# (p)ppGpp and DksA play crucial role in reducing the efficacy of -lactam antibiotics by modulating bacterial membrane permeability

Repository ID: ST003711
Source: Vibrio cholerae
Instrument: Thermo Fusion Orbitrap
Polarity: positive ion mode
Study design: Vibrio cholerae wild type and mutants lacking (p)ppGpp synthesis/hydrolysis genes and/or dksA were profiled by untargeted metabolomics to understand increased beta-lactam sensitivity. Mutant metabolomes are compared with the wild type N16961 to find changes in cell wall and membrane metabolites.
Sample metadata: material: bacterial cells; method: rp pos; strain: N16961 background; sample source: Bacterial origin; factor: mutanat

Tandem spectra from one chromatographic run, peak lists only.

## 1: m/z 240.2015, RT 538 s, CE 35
mz[56.921]=44
mz[64.917]=44
mz[136.089]=50
mz[136.094]=62
mz[149.976]=44
mz[149.994]=67
mz[150.004]=62
mz[193.205]=49
mz[217.766]=55
mz[240.203]=100

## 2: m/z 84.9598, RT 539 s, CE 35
mz[52.112]=99
mz[56.965]=100
mz[59.524]=81

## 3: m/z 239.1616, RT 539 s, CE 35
mz[57.072]=11
mz[69.070]=12
mz[70.075]=13
mz[70.887]=13
mz[81.070]=14
mz[104.995]=12
mz[105.034]=18
mz[125.966]=12
mz[216.167]=14
mz[217.203]=13
mz[239.162]=100

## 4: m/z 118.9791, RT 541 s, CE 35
mz[51.624]=78
mz[59.985]=63
mz[72.081]=100
mz[82.166]=68
mz[84.297]=82

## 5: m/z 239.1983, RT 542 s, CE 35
mz[63.928]=6
mz[68.070]=5
mz[91.054]=7
mz[105.034]=18
mz[107.086]=7
mz[218.822]=6
mz[239.199]=100

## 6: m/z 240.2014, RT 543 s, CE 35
mz[83.111]=34
mz[102.108]=31
mz[131.086]=100
mz[139.166]=36
mz[240.202]=48

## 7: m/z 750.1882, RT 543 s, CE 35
mz[116.969]=50
mz[149.970]=58
mz[149.980]=56
mz[149.999]=44
mz[177.125]=47
mz[285.936]=44
mz[298.312]=53
mz[361.338]=52
mz[370.400]=48
mz[440.493]=50
mz[513.127]=64
mz[577.519]=100
mz[651.461]=51
mz[750.193]=85

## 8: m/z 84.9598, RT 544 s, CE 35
mz[51.249]=84
mz[51.552]=96
mz[53.435]=97
mz[56.179]=92
mz[56.213]=100
mz[59.274]=93
mz[59.480]=83
mz[59.523]=77
mz[69.440]=94

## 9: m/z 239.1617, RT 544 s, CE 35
mz[57.070]=14
mz[59.049]=19
mz[80.948]=14
mz[81.070]=13
mz[91.055]=13
mz[100.917]=10
mz[105.034]=33
mz[121.101]=15
mz[123.044]=13
mz[123.081]=18
mz[135.117]=12
mz[151.098]=14
mz[239.163]=100

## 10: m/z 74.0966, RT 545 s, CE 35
mz[54.777]=7
mz[74.097]=100

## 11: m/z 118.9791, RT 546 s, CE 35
mz[72.045]=94
mz[72.081]=100
mz[74.390]=78
mz[76.696]=89

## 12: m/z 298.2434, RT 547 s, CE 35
mz[70.065]=4
mz[117.948]=5
mz[119.079]=5
mz[124.112]=4
mz[133.147]=5
mz[160.071]=4
mz[194.045]=4
mz[209.157]=4
mz[298.244]=100

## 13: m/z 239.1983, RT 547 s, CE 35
mz[59.079]=6
mz[79.055]=7
mz[81.070]=7
mz[95.886]=6
mz[123.044]=5
mz[123.081]=11
mz[137.060]=9
mz[148.935]=5
mz[186.113]=6
mz[239.199]=100

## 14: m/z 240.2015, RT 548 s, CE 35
mz[156.842]=46
mz[184.069]=57
mz[186.093]=56
mz[197.159]=57
mz[240.202]=100

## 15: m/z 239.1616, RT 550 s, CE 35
mz[79.957]=13
mz[91.055]=13
mz[94.015]=11
mz[112.841]=12
mz[119.086]=15
mz[137.060]=15
mz[167.983]=14
mz[174.965]=12
mz[179.144]=13
mz[213.968]=14
mz[239.163]=100

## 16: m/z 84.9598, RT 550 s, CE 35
mz[51.548]=89
mz[58.213]=83
mz[58.862]=100
mz[58.864]=85
mz[69.648]=94

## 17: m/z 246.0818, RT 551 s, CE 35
mz[54.996]=55
mz[106.050]=72
mz[122.116]=64
mz[142.918]=66
mz[220.824]=69
mz[227.184]=100
mz[246.082]=68

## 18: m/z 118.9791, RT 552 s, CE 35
mz[51.485]=91
mz[55.820]=97
mz[59.348]=96
mz[62.469]=90
mz[93.941]=93
mz[94.615]=87
mz[99.149]=100
mz[104.038]=92
mz[104.571]=92
mz[114.280]=98

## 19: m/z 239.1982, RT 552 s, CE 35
mz[63.898]=6
mz[69.965]=6
mz[71.018]=5
mz[81.070]=6
mz[95.086]=6
mz[181.130]=6
mz[239.199]=100

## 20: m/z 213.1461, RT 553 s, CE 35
mz[55.054]=11
mz[69.070]=21
mz[81.070]=11
mz[82.866]=8
mz[84.960]=29
mz[95.086]=12
mz[97.065]=10
mz[111.859]=9
mz[115.017]=9
mz[121.006]=10
mz[213.147]=100

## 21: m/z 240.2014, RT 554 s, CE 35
mz[101.929]=43
mz[169.109]=54
mz[222.195]=56
mz[240.202]=100

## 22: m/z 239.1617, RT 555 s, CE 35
mz[63.981]=15
mz[69.070]=30
mz[71.086]=20
mz[93.984]=16
mz[107.086]=20
mz[125.946]=16
mz[166.797]=15
mz[193.159]=26
mz[194.990]=15
mz[239.163]=100

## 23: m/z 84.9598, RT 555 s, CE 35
mz[50.593]=100
mz[51.732]=92
mz[54.235]=80
mz[56.465]=91
mz[57.207]=77
mz[58.317]=84
mz[64.002]=84
mz[67.049]=86
mz[67.324]=76
mz[73.352]=99

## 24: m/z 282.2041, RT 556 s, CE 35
mz[250.179]=100
mz[282.205]=33

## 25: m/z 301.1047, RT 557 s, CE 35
mz[53.970]=29
mz[80.097]=28
mz[83.975]=31
mz[84.960]=71
mz[95.086]=31
mz[119.049]=76
mz[148.915]=33
mz[159.118]=50
mz[255.100]=100

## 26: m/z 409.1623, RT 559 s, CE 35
mz[289.106]=1
mz[409.164]=100

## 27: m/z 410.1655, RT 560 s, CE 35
mz[54.034]=2
mz[57.031]=2
mz[144.854]=2
mz[236.782]=2
mz[297.372]=2
mz[327.216]=2
mz[383.202]=2
mz[410.167]=100

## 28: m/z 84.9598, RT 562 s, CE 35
mz[58.871]=79
mz[61.073]=81
mz[61.380]=86
mz[63.368]=73
mz[66.832]=96
mz[67.030]=92
mz[73.283]=100
mz[73.676]=87
mz[75.457]=76
mz[76.784]=88

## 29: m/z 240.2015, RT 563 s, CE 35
mz[51.016]=45
mz[53.958]=47
mz[57.070]=45
mz[113.026]=47
mz[121.101]=58
mz[166.024]=46
mz[186.898]=52
mz[240.203]=100

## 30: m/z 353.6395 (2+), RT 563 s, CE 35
mz[137.024]=100
mz[138.027]=6
mz[141.103]=12
mz[192.066]=8
mz[233.093]=8
mz[277.119]=13
mz[285.632]=21
mz[286.134]=7
mz[296.257]=5
mz[353.641]=54
mz[570.258]=8

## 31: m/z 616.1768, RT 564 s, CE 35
mz[66.938]=2
mz[106.863]=2
mz[117.114]=2
mz[122.926]=2
mz[173.182]=2
mz[179.954]=2
mz[181.046]=2
mz[320.785]=2
mz[321.337]=2
mz[398.243]=5
mz[498.153]=14
mz[557.165]=35
mz[616.179]=100

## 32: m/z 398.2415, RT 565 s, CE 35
mz[398.243]=100

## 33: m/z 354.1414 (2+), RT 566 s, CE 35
mz[137.024]=100
mz[138.027]=9
mz[141.103]=16
mz[173.550]=5
mz[192.066]=7
mz[233.093]=12
mz[277.119]=12
mz[285.633]=20
mz[286.134]=8
mz[354.143]=21
mz[570.259]=9

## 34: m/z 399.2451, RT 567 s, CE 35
mz[398.243]=25
mz[399.246]=100

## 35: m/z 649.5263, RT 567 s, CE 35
mz[274.275]=100

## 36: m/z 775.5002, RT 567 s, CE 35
mz[398.243]=65
mz[399.246]=100
mz[400.249]=47

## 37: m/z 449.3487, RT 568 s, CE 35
mz[74.097]=100
mz[376.261]=8
mz[449.350]=6

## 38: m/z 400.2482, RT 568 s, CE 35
mz[399.246]=51
mz[400.249]=100

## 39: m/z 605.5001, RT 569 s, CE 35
mz[230.249]=100

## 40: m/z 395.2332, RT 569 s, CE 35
mz[57.070]=11
mz[275.176]=5
mz[302.187]=8
mz[303.191]=7
mz[304.194]=4
mz[377.264]=76
mz[378.267]=100
mz[395.234]=64

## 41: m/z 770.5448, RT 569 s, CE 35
mz[302.187]=5
mz[376.261]=73
mz[377.264]=100
mz[378.267]=49
mz[394.291]=6
mz[395.235]=31
mz[395.736]=11

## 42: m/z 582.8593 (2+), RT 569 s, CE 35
mz[395.234]=100
mz[395.736]=38
mz[404.240]=6
mz[414.208]=4
mz[582.861]=6

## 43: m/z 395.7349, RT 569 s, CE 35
mz[57.070]=7
mz[302.188]=4
mz[304.194]=5
mz[378.267]=100
mz[379.269]=12
mz[395.736]=19

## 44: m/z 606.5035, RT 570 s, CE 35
mz[230.249]=100
mz[231.252]=42

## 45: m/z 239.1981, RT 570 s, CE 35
mz[57.070]=15
mz[67.055]=10
mz[119.086]=11
mz[221.098]=11
mz[221.117]=10
mz[239.199]=100

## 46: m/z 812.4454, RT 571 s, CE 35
mz[398.243]=100

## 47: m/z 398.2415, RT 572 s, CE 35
mz[398.243]=100

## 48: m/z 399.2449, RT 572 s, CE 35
mz[398.243]=26
mz[399.246]=100

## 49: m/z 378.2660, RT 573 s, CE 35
mz[55.002]=9
mz[57.070]=13
mz[58.073]=9
mz[90.985]=9
mz[136.932]=49
mz[154.942]=53
mz[172.953]=16
mz[179.975]=9
mz[192.957]=10
mz[210.969]=32
mz[218.091]=9
mz[251.053]=10
mz[378.267]=100

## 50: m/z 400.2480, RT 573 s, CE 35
mz[120.150]=4
mz[219.871]=5
mz[272.816]=4
mz[338.320]=5
mz[400.249]=100

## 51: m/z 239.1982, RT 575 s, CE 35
mz[54.937]=6
mz[67.054]=8
mz[92.078]=7
mz[109.102]=10
mz[165.128]=9
mz[202.919]=7
mz[239.199]=100

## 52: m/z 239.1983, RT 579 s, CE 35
mz[50.894]=9
mz[52.006]=10
mz[67.054]=9
mz[67.932]=9
mz[69.038]=8
mz[79.907]=11
mz[81.070]=17
mz[107.086]=9
mz[221.217]=9
mz[239.199]=100

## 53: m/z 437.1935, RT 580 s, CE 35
mz[303.121]=1
mz[437.195]=100

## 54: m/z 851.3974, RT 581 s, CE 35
mz[437.195]=100

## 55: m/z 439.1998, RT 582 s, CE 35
mz[57.961]=1
mz[62.999]=1
mz[75.936]=1
mz[126.035]=1
mz[138.903]=1
mz[155.823]=1
mz[202.807]=1
mz[222.143]=1
mz[238.226]=1
mz[313.361]=1
mz[357.418]=1
mz[439.201]=100

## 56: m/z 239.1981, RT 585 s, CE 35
mz[95.086]=11
mz[107.086]=11
mz[119.086]=12
mz[175.149]=9
mz[182.827]=9
mz[193.159]=18
mz[239.199]=100

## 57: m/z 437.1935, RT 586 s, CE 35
mz[303.121]=3
mz[437.195]=100

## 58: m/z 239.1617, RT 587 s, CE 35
mz[69.070]=14
mz[81.070]=17
mz[98.939]=9
mz[99.102]=8
mz[100.969]=8
mz[107.086]=11
mz[119.086]=12
mz[129.101]=10
mz[239.163]=100

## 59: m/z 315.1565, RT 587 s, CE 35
mz[86.097]=16
mz[93.070]=8
mz[99.059]=9
mz[130.959]=9
mz[183.925]=8
mz[186.889]=11
mz[236.966]=8
mz[254.249]=22
mz[297.844]=8
mz[315.158]=100

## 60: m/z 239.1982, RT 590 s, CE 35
mz[50.052]=7
mz[57.070]=8
mz[119.086]=10
mz[166.861]=7
mz[174.012]=9
mz[211.765]=8
mz[239.199]=100

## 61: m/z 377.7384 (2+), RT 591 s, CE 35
mz[136.932]=27
mz[154.942]=20
mz[192.957]=9
mz[197.984]=8
mz[210.969]=22
mz[321.211]=14
mz[339.222]=8
mz[429.172]=8
mz[447.183]=10
mz[457.204]=54
mz[458.208]=15
mz[475.215]=100
mz[476.217]=20
mz[489.230]=9

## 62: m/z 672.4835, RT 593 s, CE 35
mz[258.280]=100

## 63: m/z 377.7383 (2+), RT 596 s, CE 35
mz[136.932]=24
mz[154.942]=19
mz[172.953]=9
mz[192.958]=13
mz[210.968]=20
mz[228.979]=11
mz[321.212]=13
mz[429.173]=8
mz[447.184]=11
mz[457.204]=50
mz[458.207]=12
mz[475.215]=100
mz[476.218]=25
mz[489.232]=9

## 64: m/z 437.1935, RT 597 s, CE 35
mz[303.121]=4
mz[437.195]=100

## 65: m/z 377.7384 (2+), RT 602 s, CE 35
mz[136.932]=26
mz[154.942]=20
mz[192.958]=13
mz[197.984]=9
mz[210.968]=24
mz[228.979]=7
mz[321.211]=9
mz[401.178]=8
mz[447.184]=9
mz[457.204]=57
mz[458.207]=14
mz[475.215]=100
mz[476.218]=22
mz[489.230]=7

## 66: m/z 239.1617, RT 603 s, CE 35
mz[64.980]=25
mz[81.070]=30
mz[88.929]=22
mz[95.086]=27
mz[111.001]=23
mz[137.096]=34
mz[239.163]=100

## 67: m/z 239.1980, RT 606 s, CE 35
mz[76.980]=10
mz[81.070]=16
mz[91.055]=18
mz[95.086]=14
mz[107.086]=10
mz[119.086]=29
mz[124.012]=10
mz[154.922]=10
mz[163.149]=12
mz[239.199]=100

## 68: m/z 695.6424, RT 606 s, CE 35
mz[330.338]=100

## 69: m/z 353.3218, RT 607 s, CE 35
mz[62.932]=5
mz[71.086]=6
mz[121.142]=6
mz[171.988]=5
mz[353.323]=100

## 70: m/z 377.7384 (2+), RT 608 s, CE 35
mz[136.932]=26
mz[154.942]=19
mz[173.536]=7
mz[192.958]=16
mz[197.984]=7
mz[210.969]=23
mz[321.211]=14
mz[401.178]=8
mz[447.184]=7
mz[457.204]=56
mz[458.208]=13
mz[475.215]=100
mz[476.218]=19
mz[489.233]=9

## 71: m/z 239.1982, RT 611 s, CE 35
mz[81.070]=12
mz[115.904]=8
mz[170.168]=10
mz[180.794]=8
mz[239.199]=100

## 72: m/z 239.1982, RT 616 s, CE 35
mz[81.070]=14
mz[94.876]=9
mz[95.086]=12
mz[239.199]=100

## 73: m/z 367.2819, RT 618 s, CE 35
mz[62.941]=1
mz[64.060]=1
mz[69.070]=2
mz[81.070]=2
mz[94.036]=1
mz[95.086]=1
mz[105.070]=1
mz[113.057]=2
mz[270.872]=1
mz[367.283]=100

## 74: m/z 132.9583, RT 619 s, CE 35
mz[61.033]=5
mz[68.983]=55
mz[69.996]=5
mz[73.065]=20
mz[86.993]=100
mz[91.024]=11
mz[91.027]=5
mz[101.009]=11
mz[105.004]=82
mz[119.019]=38
mz[123.014]=8

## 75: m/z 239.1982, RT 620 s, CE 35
mz[57.070]=7
mz[69.947]=7
mz[109.101]=7
mz[143.087]=9
mz[168.155]=7
mz[239.199]=100

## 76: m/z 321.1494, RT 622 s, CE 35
mz[128.107]=70
mz[149.024]=100
mz[211.851]=67
mz[299.993]=63

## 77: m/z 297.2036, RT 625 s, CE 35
mz[55.055]=19
mz[69.070]=29
mz[73.047]=25
mz[81.976]=24
mz[95.086]=25
mz[149.964]=28
mz[149.975]=24
mz[149.997]=36
mz[281.052]=36
mz[297.204]=100

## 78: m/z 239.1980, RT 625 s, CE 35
mz[57.070]=10
mz[69.070]=8
mz[72.043]=9
mz[81.070]=8
mz[95.086]=10
mz[103.016]=8
mz[108.984]=9
mz[109.101]=11
mz[239.199]=100

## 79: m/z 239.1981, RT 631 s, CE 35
mz[65.970]=9
mz[81.070]=11
mz[109.101]=9
mz[134.100]=10
mz[165.924]=11
mz[175.985]=9
mz[239.199]=100

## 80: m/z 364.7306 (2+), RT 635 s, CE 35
mz[136.932]=55
mz[154.942]=43
mz[172.953]=19
mz[192.958]=22
mz[210.969]=44
mz[228.979]=16
mz[351.250]=12
mz[375.161]=9
mz[431.188]=26
mz[447.185]=18
mz[449.199]=100
mz[450.202]=22
mz[685.414]=44
mz[686.419]=12

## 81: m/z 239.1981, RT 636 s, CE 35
mz[67.054]=9
mz[68.087]=7
mz[68.928]=7
mz[69.070]=8
mz[69.075]=7
mz[71.062]=9
mz[80.068]=7
mz[99.043]=7
mz[239.199]=100

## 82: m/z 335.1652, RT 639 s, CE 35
mz[95.086]=100
mz[97.071]=88
mz[112.868]=81
mz[169.843]=95
mz[309.804]=83

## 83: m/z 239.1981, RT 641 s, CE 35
mz[81.070]=13
mz[113.060]=11
mz[119.086]=10
mz[239.199]=100

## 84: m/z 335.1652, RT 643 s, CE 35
mz[59.973]=80
mz[62.889]=77
mz[74.097]=100
mz[76.902]=78
mz[78.891]=79
mz[78.941]=72
mz[95.086]=85
mz[151.952]=99
mz[170.084]=100
mz[174.870]=83
mz[247.850]=91
mz[335.166]=98

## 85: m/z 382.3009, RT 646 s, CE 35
mz[174.807]=1
mz[181.817]=1
mz[382.302]=100

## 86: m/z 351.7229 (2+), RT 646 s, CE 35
mz[74.097]=19
mz[136.932]=62
mz[149.998]=21
mz[154.942]=64
mz[172.952]=26
mz[192.958]=22
mz[210.968]=36
mz[220.028]=13
mz[228.980]=17
mz[431.188]=39
mz[449.199]=100
mz[450.203]=30
mz[659.399]=26
mz[660.403]=21

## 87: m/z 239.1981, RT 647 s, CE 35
mz[71.086]=12
mz[81.070]=12
mz[210.944]=10
mz[239.199]=100

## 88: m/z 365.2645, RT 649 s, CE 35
mz[52.900]=9
mz[102.926]=8
mz[118.921]=10
mz[136.932]=94
mz[142.027]=11
mz[154.942]=100
mz[168.958]=9
mz[172.953]=38
mz[192.958]=24
mz[198.779]=9
mz[210.968]=61
mz[228.979]=15
mz[311.190]=11
mz[355.357]=8

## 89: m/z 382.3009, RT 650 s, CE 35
mz[69.982]=18
mz[80.882]=15
mz[154.943]=22
mz[202.016]=17
mz[382.302]=100

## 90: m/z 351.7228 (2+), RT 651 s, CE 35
mz[74.097]=12
mz[136.932]=50
mz[154.942]=52
mz[172.953]=18
mz[192.958]=18
mz[197.984]=9
mz[210.969]=40
mz[228.979]=13
mz[393.172]=12
mz[431.188]=26
mz[432.191]=9
mz[449.199]=100
mz[450.202]=26
mz[659.395]=33

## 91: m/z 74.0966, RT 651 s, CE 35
mz[60.479]=4
mz[74.097]=100
